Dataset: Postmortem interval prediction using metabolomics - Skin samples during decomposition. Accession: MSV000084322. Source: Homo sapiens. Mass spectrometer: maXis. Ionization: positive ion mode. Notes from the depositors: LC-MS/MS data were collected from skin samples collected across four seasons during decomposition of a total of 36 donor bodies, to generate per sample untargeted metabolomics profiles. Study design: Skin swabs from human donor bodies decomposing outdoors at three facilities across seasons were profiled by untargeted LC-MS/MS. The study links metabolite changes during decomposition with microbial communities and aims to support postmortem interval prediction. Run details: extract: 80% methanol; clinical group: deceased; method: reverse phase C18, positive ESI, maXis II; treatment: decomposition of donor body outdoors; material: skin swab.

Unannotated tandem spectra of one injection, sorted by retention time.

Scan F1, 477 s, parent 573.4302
163.1088 [211] 233.0786 [287] 237.0063 [260] 245.0195 [238] 257.0378 [490] 261.0982 [324] 277.1996 [207] 313.0986 [200] 337.1066 [596] 338.1082 [230] 341.2861 [268] 365.1118 [618] 396.3805 [283] 573.4292 [999]

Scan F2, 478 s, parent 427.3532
95.0903 [197] 119.0823 [205] 147.1012 [183] 161.1420 [212] 192.1875 [173] 203.1765 [183] 207.1743 [197] 225.1018 [168] 231.2225 [185] 331.2577 [241] 425.2968 [317] 425.3360 [378] 425.3538 [436] 427.3513 [999]

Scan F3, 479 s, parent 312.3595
95.0396 [93] 97.1006 [102] 105.0352 [81] 149.0586 [105] 210.1339 [74] 227.1790 [67] 236.1955 [51] 256.1280 [77] 292.1884 [38] 293.2147 [51] 294.2153 [62] 310.2200 [66] 310.3112 [125] 312.3626 [999]

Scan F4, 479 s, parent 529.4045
193.0449 [191] 223.0273 [199] 251.0326 [252] 269.2138 [219] 270.0639 [219] 342.1743 [227] 351.1539 [191] 381.2144 [231] 439.3570 [223] 468.3574 [203] 493.3432 [333] 527.3793 [219] 527.4590 [199] 529.4059 [999]

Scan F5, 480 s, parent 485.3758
227.2061 [136] 281.2315 [83] 293.1758 [74] 309.2781 [81] 377.2796 [159] 443.2341 [77] 443.2955 [151] 445.3298 [108] 446.2823 [108] 446.3664 [100] 469.3447 [94] 483.2972 [108] 483.3423 [81] 485.3733 [999]

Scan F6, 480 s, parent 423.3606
163.1039 [86] 167.1066 [81] 175.1413 [99] 178.1258 [87] 213.1558 [99] 218.2085 [86] 237.0507 [88] 243.2093 [157] 269.2178 [123] 327.2484 [87] 336.2873 [101] 405.3470 [188] 421.3099 [228] 423.3602 [999]

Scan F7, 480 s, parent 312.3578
97.1002 [65] 105.0366 [39] 143.9786 [36] 149.0556 [143] 150.0396 [54] 161.1309 [38] 183.1295 [39] 225.0139 [19] 227.1876 [40] 277.2080 [47] 277.2851 [54] 310.2620 [39] 310.3052 [126] 312.3608 [999]

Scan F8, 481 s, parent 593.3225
105.0711 [40] 107.0526 [43] 175.1425 [50] 247.1932 [40] 310.3192 [39] 463.2121 [42] 481.2030 [65] 526.7286 [42] 537.2020 [51] 537.2605 [72] 551.3882 [39] 575.4526 [49] 591.4225 [52] 593.3261 [999]

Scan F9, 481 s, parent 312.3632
149.0567 [106] 181.1046 [39] 185.1224 [81] 215.1718 [55] 255.1646 [37] 271.2628 [46] 295.1758 [54] 309.2892 [23] 312.3601 [999]

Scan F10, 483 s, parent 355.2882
131.0873 [232] 141.1224 [262] 147.0537 [173] 163.1112 [209] 183.1326 [196] 199.1669 [173] 202.1619 [163] 247.2159 [166] 279.2287 [398] 313.2875 [295] 318.2503 [166] 331.3020 [999] 353.2462 [169] 353.3003 [929]

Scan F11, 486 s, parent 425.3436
139.1183 [182] 163.1108 [175] 180.9917 [501] 185.1372 [210] 189.1711 [263] 232.7695 [291] 249.1639 [175] 285.1662 [244] 297.2331 [204] 385.2927 [250] 407.3708 [191] 409.3458 [213] 423.3221 [200] 425.3430 [999]

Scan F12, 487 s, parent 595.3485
85.0957 [132] 112.0683 [96] 121.1028 [122] 131.0691 [126] 163.1118 [107] 173.1000 [117] 189.1279 [121] 290.2316 [103] 296.2223 [107] 311.2637 [109] 377.2365 [117] 593.3251 [200] 593.4406 [179] 595.3444 [999]

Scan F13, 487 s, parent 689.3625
117.0923 [484] 175.1234 [352] 233.1733 [285] 255.1632 [192] 271.0859 [223] 273.1688 [214] 313.1967 [270] 447.2744 [207] 479.2641 [337] 563.3708 [232] 686.4437 [272] 686.9595 [277] 687.5045 [254] 689.3656 [999]

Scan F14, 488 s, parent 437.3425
154.1301 [198] 185.1448 [198] 191.0967 [156] 231.1479 [207] 253.1147 [166] 253.1452 [175] 263.1634 [175] 301.2562 [220] 377.2757 [175] 397.3036 [201] 419.3539 [172] 420.3011 [175] 435.3164 [166] 437.3466 [999]

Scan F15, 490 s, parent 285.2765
83.0871 [720] 90.0756 [838] 101.0636 [485] 101.9054 [514] 116.0794 [617] 160.1396 [999] 163.1429 [955] 178.1237 [940] 199.1674 [823] 205.1801 [588] 223.1440 [500] 226.1345 [514] 248.2494 [808] 265.2505 [485]

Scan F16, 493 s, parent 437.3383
173.1369 [177] 181.1299 [177] 191.1439 [200] 191.1798 [307] 203.1392 [207] 203.1559 [241] 213.1689 [234] 217.2005 [244] 221.1431 [204] 287.2298 [244] 419.2981 [274] 421.3608 [247] 435.3510 [254] 437.3371 [999]

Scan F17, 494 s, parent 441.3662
125.1280 [177] 168.1393 [256] 175.1411 [218] 189.1595 [288] 203.1567 [201] 203.1842 [234] 217.1986 [169] 231.2146 [163] 233.2012 [169] 244.1640 [169] 299.2466 [215] 422.3416 [172] 423.4124 [185] 439.3435 [999]

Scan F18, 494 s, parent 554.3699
125.0855 [206] 203.0563 [224] 232.1231 [279] 253.2753 [187] 301.3167 [231] 327.2101 [268] 341.3501 [224] 396.3220 [228] 437.2243 [191] 548.8824 [228] 551.3926 [569] 552.3314 [228] 552.3742 [231] 554.3655 [999]

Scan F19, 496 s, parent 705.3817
117.0886 [286] 118.0968 [201] 233.1794 [217] 263.2540 [251] 361.1573 [214] 509.3803 [189] 632.2941 [189] 702.4503 [299] 702.5327 [283] 703.4244 [248] 703.4696 [242] 703.5085 [682] 703.5554 [201] 705.3864 [999]

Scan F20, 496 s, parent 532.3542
97.1027 [999] 103.0798 [924] 191.0408 [727] 227.0788 [606] 233.0796 [591] 275.1674 [787] 277.1681 [575] 342.3428 [621] 369.2238 [742] 385.3748 [909] 494.3487 [606] 517.4207 [833] 529.3761 [606] 530.3237 [712]

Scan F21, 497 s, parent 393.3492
83.0849 [999] 101.0882 [266] 123.1140 [350] 139.1435 [691] 157.0992 [775] 159.1135 [243] 175.1514 [238] 239.1695 [289] 241.1832 [238] 253.1904 [481] 255.1951 [243] 281.2175 [355] 309.2608 [416] 391.2856 [369]

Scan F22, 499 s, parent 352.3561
107.0833 [211] 167.0812 [139] 174.0547 [267] 184.1645 [159] 187.1561 [151] 333.2945 [187] 352.3544 [999]

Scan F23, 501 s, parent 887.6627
117.0857 [205] 133.0652 [154] 155.1164 [198] 178.1217 [180] 203.1069 [140] 211.1298 [178] 327.1933 [140] 431.4018 [149] 447.2439 [140] 822.6257 [151] 843.9196 [167] 885.5505 [167] 885.6362 [238] 887.6679 [999]

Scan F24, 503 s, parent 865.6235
149.0338 [48] 227.1361 [42] 370.2604 [41] 422.3663 [44] 426.3492 [44] 477.3604 [40] 479.2945 [40] 493.2865 [42] 778.5785 [49] 861.6485 [52] 863.5533 [43] 863.6068 [55] 863.6638 [51] 865.6204 [999]

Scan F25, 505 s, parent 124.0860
123.0599 [72] 124.0562 [136] 124.0880 [999] 124.2441 [41]

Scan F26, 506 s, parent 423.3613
105.0645 [358] 121.1005 [683] 180.9883 [450] 205.1774 [416] 205.1999 [383] 217.1505 [383] 219.1568 [425] 245.2241 [379] 259.2545 [383] 295.2144 [325] 327.2613 [999] 328.2644 [458] 329.2676 [387] 339.2701 [820]

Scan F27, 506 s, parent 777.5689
93.0699 [30] 117.0843 [26] 183.1801 [30] 279.0966 [29] 345.3250 [24] 365.1765 [30] 407.3158 [25] 421.3503 [26] 614.5157 [49] 693.9653 [34] 773.5454 [25] 774.6316 [39] 775.5234 [61] 777.5668 [999]

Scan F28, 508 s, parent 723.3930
171.1086 [57] 172.0893 [56] 337.1516 [68] 423.2040 [62] 423.3782 [47] 465.2354 [79] 555.2084 [60] 611.2446 [82] 667.3264 [200] 719.5107 [49] 721.3536 [92] 721.4135 [178] 721.5242 [48] 723.3914 [999]

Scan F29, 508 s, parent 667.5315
89.0617 [255] 115.0816 [219] 117.0901 [270] 133.0848 [454] 205.1575 [178] 239.1517 [217] 341.3383 [387] 371.1267 [181] 385.3687 [237] 415.2440 [209] 665.4464 [201] 665.4752 [189] 665.5238 [199] 667.5291 [999]

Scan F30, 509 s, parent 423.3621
95.0794 [593] 139.0509 [642] 180.9886 [812] 219.1758 [740] 237.0542 [520] 239.1692 [520] 245.2033 [715] 269.2180 [691] 327.2923 [609] 328.2858 [585] 367.1793 [609] 405.3472 [609] 421.3468 [999] 421.3953 [699]
